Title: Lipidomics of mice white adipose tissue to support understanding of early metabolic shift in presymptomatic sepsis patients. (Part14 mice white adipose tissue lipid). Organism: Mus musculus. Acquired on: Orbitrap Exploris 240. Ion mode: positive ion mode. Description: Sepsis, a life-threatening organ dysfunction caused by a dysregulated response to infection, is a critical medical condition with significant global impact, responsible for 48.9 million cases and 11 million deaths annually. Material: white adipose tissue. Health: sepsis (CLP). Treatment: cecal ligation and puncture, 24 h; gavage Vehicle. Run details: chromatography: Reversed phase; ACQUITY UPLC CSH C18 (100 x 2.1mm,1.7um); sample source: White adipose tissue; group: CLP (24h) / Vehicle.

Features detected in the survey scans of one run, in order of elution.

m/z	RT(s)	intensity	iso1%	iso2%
795.256	802	6.3e5	-	-
762.563	802	4.5e5	-	-
812.101	802	4.3e5	-	-
1227.408	802	4.1e5	-	-
974.125	802	3.9e5	-	-
1184.126	802	3.7e5	-	-
814.938	802	3.6e5	-	-
1241.917	802	3.5e5	-	-
776.662	802	3.4e5	-	-
645.545	802	3.4e5	-	-
690.604	803	2.4e6	50	-
644.598	803	1.1e6	43	-
717.542	803	7.4e5	-	-
788.641	803	5.5e5	-	-
626.513	803	5.4e5	-	-
812.931	803	4.8e5	-	-
666.581	803	4.5e5	-	-
844.702	803	4.4e5	-	-
772.623	803	4.1e5	-	-
1008.951	803	3.8e5	-	-
717.684	803	3.7e5	-	-
985.531	803	3.6e5	-	-
708.512	803	2.7e6	-	-
908.239	803	2.6e6	87	76
686.572	803	1.4e6	44	-
605.585	803	1.3e6	38	-
691.528	803	9.8e5	49	-
793.594	803	8.9e5	53	-
1162.284	803	8.8e5	-	-
1164.283	803	8.0e5	79	-
610.625	803	7.2e5	-	-
707.500	803	7.1e5	-	-
892.298	803	6.1e5	85	-
570.548	803	5.5e5	-	-
1008.746	803	5.4e5	-	-
714.600	803	5.1e5	-	-
833.954	803	4.8e5	-	-
1224.247	803	3.8e5	-	-
1222.250	803	3.8e5	-	-
812.823	803	3.5e5	-	-
1111.322	803	3.5e5	-	-
1241.667	803	3.0e5	-	-
1169.363	803	2.9e5	-	-
565.567	804	2.6e6	39	-
825.686	804	5.6e5	52	-
1020.357	804	4.6e5	-	-
997.340	804	4.2e5	-	-
293.247	804	4.2e5	-	-
857.637	804	4.1e5	-	-
962.316	804	3.8e5	-	-
624.640	804	3.8e5	-	-
1020.557	804	3.8e5	-	-
648.593	804	3.6e5	-	-
1133.277	804	3.4e5	-	-
1256.186	804	3.2e5	114	-
997.543	804	3.0e5	-	-
603.496	804	2.5e6	37	-
638.656	804	2.3e6	49	-
598.541	804	1.9e6	42	-
1252.282	804	1.3e6	-	-
619.471	804	9.8e5	37	-
1139.256	804	7.2e5	48	-
568.566	804	4.5e5	-	-
587.549	804	4.3e5	-	-
1270.939	804	3.7e5	-	-
1008.547	804	3.2e5	-	-
849.598	804	3.1e5	-	-
1192.316	805	2.9e6	-	-
1190.316	805	2.3e6	103	-
758.222	805	1.4e6	71	53
844.646	805	1.3e6	55	-
1194.314	805	1.1e6	57	25
1163.285	805	8.2e5	-	-
900.708	805	7.7e5	75	-
653.512	805	5.5e5	-	-
863.141	805	5.3e5	-	-
1032.368	805	5.1e5	-	-
1065.133	805	4.7e5	88	92
853.302	805	4.3e5	-	-
997.141	805	4.3e5	-	-
1020.761	805	4.1e5	-	-
640.589	805	4.1e5	-	-
851.664	805	3.6e5	-	-
1271.188	805	3.4e5	-	-
1031.766	805	3.1e5	-	-
1125.834	805	3.1e5	-	-
748.622	806	3.3e6	47	13
1072.234	806	2.2e6	92	91
1086.250	806	1.1e6	99	90
1050.152	806	6.3e5	97	67
648.557	806	6.1e5	-	-
1049.153	806	4.7e5	-	-
758.999	806	4.0e5	-	-
830.608	806	3.7e5	-	-
742.271	806	3.2e5	-	-
1300.211	806	3.1e5	-	-
804.592	806	2.5e6	48	-
744.206	806	1.3e6	73	66
1250.283	806	1.1e6	98	-
821.651	806	1.0e6	60	-
1253.283	806	9.0e5	-	-
803.668	806	7.9e5	-	-
1032.168	806	4.1e5	-	-
1055.383	806	3.9e5	-	-
840.650	806	3.9e5	60	-
1066.991	806	3.6e5	-	-
1255.279	806	3.5e5	-	-
826.572	806	3.4e5	-	-
1314.722	806	3.3e5	-	-
1055.584	806	3.3e5	-	-
767.433	806	3.1e5	-	-
872.818	806	2.9e5	-	-
924.270	807	2.6e6	75	72
804.672	807	6.6e5	-	-
1055.184	807	4.0e5	-	-
754.576	807	3.6e5	-	-
853.471	807	2.9e5	-	-
644.562	808	2.0e6	40	-
649.517	808	1.8e6	54	-
627.536	808	9.9e5	36	-
665.492	808	9.1e5	43	-
652.588	808	9.1e5	47	-
672.593	808	5.0e5	-	-
1090.008	808	3.1e5	-	-
866.665	808	6.9e5	49	-
970.300	808	3.3e5	71	-
690.567	809	1.1e6	44	-
695.524	809	5.1e5	-	-
850.271	809	5.1e5	62	-
774.636	810	2.2e6	52	12
1026.284	810	2.6e6	99	92
1005.167	810	1.3e6	83	92
989.188	810	1.1e6	-	-
1176.289	810	6.4e5	84	80
718.609	810	4.9e5	49	-
626.535	810	4.6e5	-	-
1085.345	810	4.2e5	-	-
1011.250	810	3.5e5	-	-
1175.282	810	3.5e5	-	-
675.534	810	3.4e5	-	-
1141.206	810	3.2e5	71	-
950.205	810	3.2e5	-	-
1084.346	810	3.1e5	-	-
991.187	811	1.5e6	53	35
990.184	811	1.4e6	-	-
967.212	811	1.1e6	92	83
685.436	811	8.0e5	-	-
580.567	811	7.8e5	46	-
1118.223	811	4.5e5	107	95
602.548	811	3.9e5	-	-
562.556	811	3.3e5	-	-
959.712	811	3.0e5	-	-
704.558	812	3.9e5	-	-
1125.235	812	3.2e5	-	-
569.433	812	3.3e5	-	-
783.611	812	3.0e5	-	-
548.504	813	1.8e6	37	-
824.653	813	1.1e6	-	-
817.192	813	9.7e5	-	-
818.195	813	8.5e5	-	-
819.191	813	7.7e5	51	-
862.287	813	7.4e5	80	73
964.780	813	4.2e5	-	-
946.201	813	4.2e5	89	-
589.519	813	3.9e5	-	-
1001.289	813	3.6e5	53	-
612.593	813	3.3e5	-	-
288.922	813	3.1e5	-	-
1285.275	813	3.1e5	-	-
645.486	814	2.8e6	42	14
952.301	814	2.0e6	84	74
980.333	814	1.4e6	81	73
666.604	814	9.0e5	45	-
652.584	814	8.9e5	-	-
686.442	814	4.2e5	-	-
945.201	814	4.1e5	-	-
1387.193	814	3.6e5	96	-
1236.033	814	3.5e5	-	-
930.224	814	3.0e5	-	-
828.648	814	3.0e5	-	-
657.507	814	1.3e6	52	-
708.614	814	1.1e6	54	-
686.573	814	1.1e6	55	-
691.527	814	9.9e5	38	-
680.582	814	9.7e5	42	-
673.480	814	9.0e5	44	-
694.597	814	8.7e5	41	-
707.499	814	5.4e5	-	-
684.203	814	3.1e5	66	-
1008.355	815	2.1e6	93	69
752.557	815	1.7e6	50	-
1007.344	815	1.5e6	-	-
1005.167	815	1.1e6	-	-
1059.256	815	8.7e5	61	-
1058.255	815	6.0e5	-	-
889.233	815	5.3e5	-	-
1038.321	816	2.5e6	96	-
1014.266	816	2.2e6	-	-
709.515	816	1.5e6	-	-
1029.283	816	1.1e6	-	-
760.585	816	1.1e6	-	-
678.603	816	9.4e5	-	-
990.240	816	6.7e5	-	-
671.501	816	3.2e6	36	-
892.298	816	1.5e6	-	-
1187.354	817	2.2e6	-	-
688.587	817	1.8e6	39	-
355.070	817	1.7e6	34	-
893.301	817	1.6e6	81	-
1173.338	817	1.3e6	-	-
786.600	817	1.3e6	-	-
426.319	817	1.1e6	-	-
1371.362	817	8.2e5	119	-
980.592	817	7.6e5	-	-
693.543	817	7.2e5	-	-
866.654	817	4.6e5	-	-
1147.494	818	3.6e6	-	-
1147.461	818	3.5e6	-	-
203.086	818	3.0e6	19	-
1168.256	818	2.5e6	87	71
1149.493	818	2.2e6	-	-
1167.255	818	2.0e6	-	-
359.028	818	1.9e6	-	-
1113.292	818	1.8e6	64	-
1147.195	818	1.7e6	-	-
268.978	818	1.4e6	-	-
903.654	818	1.1e6	-	-
1133.293	818	9.0e5	-	-
806.604	818	8.4e5	-	-
287.086	818	8.1e5	-	-
429.089	818	8.1e5	-	-
840.639	818	7.9e5	-	-
227.451	818	7.7e5	-	-
810.605	818	7.5e5	67	-
807.609	818	7.4e5	-	-
912.600	818	6.7e5	-	-
286.586	818	6.5e5	-	-
445.120	818	5.6e5	-	-
299.062	818	2.1e6	-	-
1111.289	818	1.3e6	-	-
822.657	818	1.2e6	95	-
897.636	818	1.1e6	-	-
836.169	818	9.5e5	-	-
285.010	818	9.1e5	-	-
286.836	818	8.0e5	-	-
750.559	818	7.9e5	-	-
512.415	818	4.3e5	-	-
819.651	819	1.3e6	-	-
838.627	819	1.4e6	30	-
413.312	819	5.8e5	-	-
953.302	819	4.6e5	-	-
1404.174	820	3.1e6	75	40
814.284	820	2.3e6	-	-
816.283	820	1.7e6	55	-
877.637	820	8.4e5	47	-
788.595	820	6.7e5	-	-
1118.223	820	4.6e5	-	-
817.192	820	4.3e5	-	-
954.574	820	4.2e5	-	-
685.204	820	3.5e5	-	-
1190.309	821	3.1e6	103	105
815.285	821	2.0e6	-	-
693.565	821	1.7e6	42	-
732.588	821	1.3e6	51	-
1175.975	821	1.2e6	-	-
688.612	821	9.9e5	-	-
819.695	821	8.1e5	70	-
685.436	821	6.5e5	31	-
886.586	821	5.3e5	-	-
1162.283	821	4.7e5	-	-
952.300	821	4.1e5	-	-
699.496	821	2.8e6	49	16
720.614	821	2.6e6	62	-
569.513	821	1.5e6	-	-
707.602	821	1.5e6	-	-
1132.274	821	1.3e6	111	-
684.239	821	1.3e6	55	39
628.588	821	1.0e6	55	-
659.483	821	9.3e5	43	-
1252.030	821	8.9e5	-	-
629.551	821	7.7e5	44	-
653.467	821	6.4e5	-	-
682.487	821	6.0e5	-	-
1285.275	821	5.5e5	-	-
1164.282	821	4.4e5	-	-
1342.333	821	3.0e5	-	-
1189.345	822	1.3e6	-	-
646.576	822	8.5e5	64	-
651.533	822	7.3e5	-	-
892.745	822	6.5e5	53	-
848.659	822	5.2e5	-	-
624.593	822	3.2e5	-	-
742.281	823	2.9e6	59	46
826.675	823	1.8e6	53	-
1386.192	823	1.5e6	129	-
852.685	823	4.4e5	76	-
1442.256	823	1.2e6	118	-
610.541	823	4.9e5	-	-
637.560	823	4.0e5	-	-
650.608	823	3.2e5	-	-
751.559	823	3.1e5	-	-
1207.079	824	3.1e6	90	35
756.591	824	2.8e6	41	-
1228.008	824	2.1e6	88	34
842.663	824	1.5e6	51	-
782.606	824	1.2e6	-	-
782.650	824	6.5e5	-	-
594.545	824	5.6e5	-	-
656.564	824	5.1e5	-	-
702.490	824	4.4e5	-	-
694.446	824	4.0e5	-	-
668.615	825	2.7e6	52	-
679.482	825	1.6e6	-	-
642.594	825	9.9e5	-	-
300.145	825	8.0e5	-	-
839.701	825	7.8e5	51	-
822.643	825	7.4e5	44	-
747.469	825	5.7e5	-	-
1284.274	825	5.2e5	-	-
788.619	825	4.1e5	-	-
675.471	825	3.7e5	-	-
1341.337	825	3.1e5	-	-
771.639	825	3.1e5	-	-
737.503	825	3.1e5	-	-
368.425	825	3.0e5	-	-
683.500	825	3.4e6	46	52
1296.144	825	3.1e6	100	-
690.603	825	2.4e6	58	-
1352.205	825	2.4e6	132	-
1262.048	825	1.9e6	96	-
951.325	825	1.1e6	-	-
950.322	825	9.5e5	-	-
892.679	825	9.3e5	-	-
565.567	825	7.3e5	30	-
665.461	825	7.3e5	-	-
964.780	825	5.6e5	-	-
1305.065	825	5.6e5	-	-
1288.271	825	4.6e5	-	-
828.676	825	3.5e5	-	-
634.540	825	3.4e5	-	-
752.560	825	3.0e5	-	-
725.511	826	2.7e6	55	17
817.684	826	1.6e6	52	-
341.306	826	8.8e5	-	-
1233.092	826	8.0e5	-	-
765.578	826	5.7e5	-	-
936.749	826	4.9e5	-	-
1208.285	826	4.1e5	97	-
908.276	826	4.1e5	-	-
1288.064	827	1.1e6	122	-
953.305	827	8.7e5	-	-
744.671	827	7.8e5	-	-
866.663	827	7.3e5	-	-
955.300	827	5.8e5	-	-
1000.288	827	3.9e5	-	-
1451.159	827	3.7e5	-	-
1207.298	827	3.4e5	-	-
554.176	827	3.2e5	-	-
712.609	827	3.1e5	-	-
980.332	827	3.3e6	90	65
705.499	827	1.8e6	59	-
653.571	827	1.4e6	-	-
889.234	827	1.2e6	-	-
1194.312	827	8.6e5	-	-
1133.275	827	8.6e5	-	-
682.581	827	7.9e5	-	-
734.514	827	7.6e5	44	-
1447.159	827	7.5e5	99	83
1243.172	827	5.1e5	-	-
1446.159	827	4.6e5	-	-
236.168	827	4.4e5	-	-
537.535	827	4.3e5	-	-
242.121	827	4.1e5	-	-
227.450	827	3.8e5	-	-
1287.272	827	3.5e5	-	-
1140.253	827	3.5e5	-	-
556.441	827	3.0e5	-	-
1259.110	828	2.6e6	80	38
1241.175	828	2.3e6	-	-
764.639	828	1.9e6	46	-
1280.040	828	1.6e6	74	48
711.514	828	1.5e6	43	-
890.232	828	1.3e6	-	-
891.232	828	1.2e6	57	-
552.571	828	1.1e6	31	-
596.561	828	7.0e5	-	-
720.463	828	5.2e5	-	-
689.521	828	3.6e5	-	-
628.195	828	3.4e5	-	-
388.254	828	3.1e5	-	-
1058.255	829	1.7e6	92	81
773.484	829	6.4e5	47	-
728.500	829	5.4e5	-	-
701.485	829	5.4e5	-	-
601.517	829	5.2e5	-	-
965.784	829	3.9e5	-	-
698.592	829	3.7e5	-	-
570.457	829	3.1e5	-	-
764.574	829	1.0e6	-	-
848.720	829	7.6e5	-	-
